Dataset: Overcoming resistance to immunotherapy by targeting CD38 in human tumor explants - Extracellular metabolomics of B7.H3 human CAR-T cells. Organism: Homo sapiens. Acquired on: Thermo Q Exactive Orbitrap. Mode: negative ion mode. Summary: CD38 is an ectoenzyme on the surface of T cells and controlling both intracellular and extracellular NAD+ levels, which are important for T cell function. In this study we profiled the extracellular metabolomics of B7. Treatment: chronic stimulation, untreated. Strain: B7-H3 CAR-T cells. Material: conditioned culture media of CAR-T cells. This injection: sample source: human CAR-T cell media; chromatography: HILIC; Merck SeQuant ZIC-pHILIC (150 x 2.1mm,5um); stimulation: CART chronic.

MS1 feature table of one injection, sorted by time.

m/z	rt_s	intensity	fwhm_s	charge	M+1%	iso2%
220.942	645	2.9e5	10	-	-	-
280.909	645	2.8e5	25	-	-	-
401.069	645	2.6e5	12	-	-	-
260.088	645	2.5e5	12	-	-	-
238.899	645	2.5e5	8	-	-	-
314.879	647	1.8e6	12	-	-	-
194.953	647	1.7e6	10	-	-	-
146.046	647	1.6e6	19	-	-	-
176.942	647	1.3e6	12	-	-	-
474.812	647	1.1e6	9	-	-	-
96.974	647	1.0e6	13	-	-	-
96.994	647	8.1e5	9	-	-	-
194.959	647	7.6e5	10	-	-	-
330.879	647	7.3e5	15	-	-	-
96.959	647	7.0e5	7	-	-	-
534.803	647	6.8e5	20	-	-	-
96.980	647	6.4e5	6	-	-	-
538.818	647	6.2e5	9	-	-	-
554.779	647	6.1e5	8	-	-	-
618.787	647	5.8e5	12	-	-	-
436.827	647	5.5e5	21	-	-	-
96.963	647	5.2e5	9	-	-	-
195.017	647	4.8e5	9	-	-	-
441.079	647	4.7e5	8	-	-	-
194.962	647	4.2e5	7	-	-	-
539.055	647	4.1e5	9	-	-	-
122.966	647	4.1e5	14	-	-	-
298.857	647	4.0e5	10	-	-	-
237.902	647	3.9e5	8	-	-	-
176.997	647	3.6e5	10	-	-	-
612.803	647	3.4e5	12	-	-	-
518.819	647	3.4e5	10	-	-	-
194.930	647	3.4e5	12	-	-	-
426.818	647	3.3e5	9	-	-	-
312.093	647	3.0e5	10	-	-	-
376.835	647	2.9e5	8	-	-	-
136.949	647	2.7e5	19	-	-	-
86.025	648	1.4e6	10	-	-	-
356.999	648	8.0e5	15	-	-	-
202.932	648	6.5e5	14	-	-	-
232.902	648	6.2e5	19	-	-	-
349.077	648	3.3e5	7	-	-	-
495.865	648	3.0e5	15	-	-	-
572.789	648	2.9e5	10	-	-	-
270.001	648	2.6e5	10	-	-	-
172.025	649	2.1e6	12	-	-	-
103.003	649	9.5e5	15	-	-	-
126.019	649	5.0e5	12	-	-	-
114.019	649	4.3e5	25	-	-	-
259.022	650	1.9e6	19	-	-	-
311.037	650	1.2e6	10	-	-	-
175.024	650	9.2e5	16	-	-	-
110.024	650	6.5e5	65	-	-	-
96.977	650	5.8e5	8	-	-	-
226.035	650	4.0e5	9	-	-	-
137.940	650	3.3e5	21	-	-	-
333.059	651	9.1e5	10	-	-	-
135.945	651	7.8e5	20	-	-	-
83.014	651	7.1e5	38	-	-	-
142.014	651	5.6e5	13	-	-	-
111.020	651	2.9e5	12	-	-	-
205.035	651	2.4e5	19	-	-	-
377.016	652	1.9e6	9	1	11	-
337.088	652	7.2e5	23	-	-	-
131.046	652	6.9e5	27	-	-	-
274.980	652	6.2e5	15	-	-	-
230.990	652	5.0e5	7	-	-	-
236.040	652	4.4e5	12	-	-	-
376.019	652	3.9e5	8	-	-	-
181.071	652	2.9e5	32	-	-	-
247.026	652	2.7e5	7	-	-	-
395.027	654	1.5e6	9	1	14	-
349.022	654	1.1e6	10	-	-	-
274.024	654	9.4e5	6	-	-	-
318.014	654	9.3e5	8	-	-	-
215.032	654	6.8e5	13	-	-	-
221.060	654	5.7e5	12	-	-	-
312.977	654	5.1e5	13	-	-	-
332.030	654	4.1e5	8	-	-	-
189.004	654	3.8e5	10	-	-	-
168.990	654	2.7e5	8	-	-	-
282.966	655	2.2e6	9	-	-	-
363.068	655	1.9e6	14	1	13	8
461.044	655	1.6e6	12	1	16	11
333.026	655	1.6e6	8	1	13	-
238.976	655	1.5e6	7	-	-	-
351.037	655	1.4e6	8	-	-	-
443.034	655	9.8e5	10	-	-	-
291.083	655	8.6e5	16	-	-	-
363.001	655	8.3e5	9	-	-	-
162.049	655	6.6e5	19	-	-	-
205.052	655	5.8e5	13	-	-	-
206.030	655	5.6e5	14	-	-	-
136.962	655	4.7e5	27	-	-	-
394.031	655	4.7e5	9	-	-	-
281.970	655	4.6e5	10	-	-	-
216.051	655	4.4e5	13	-	-	-
380.943	655	4.2e5	9	-	-	-
532.840	655	3.8e5	16	-	-	-
283.029	655	3.7e5	14	-	-	-
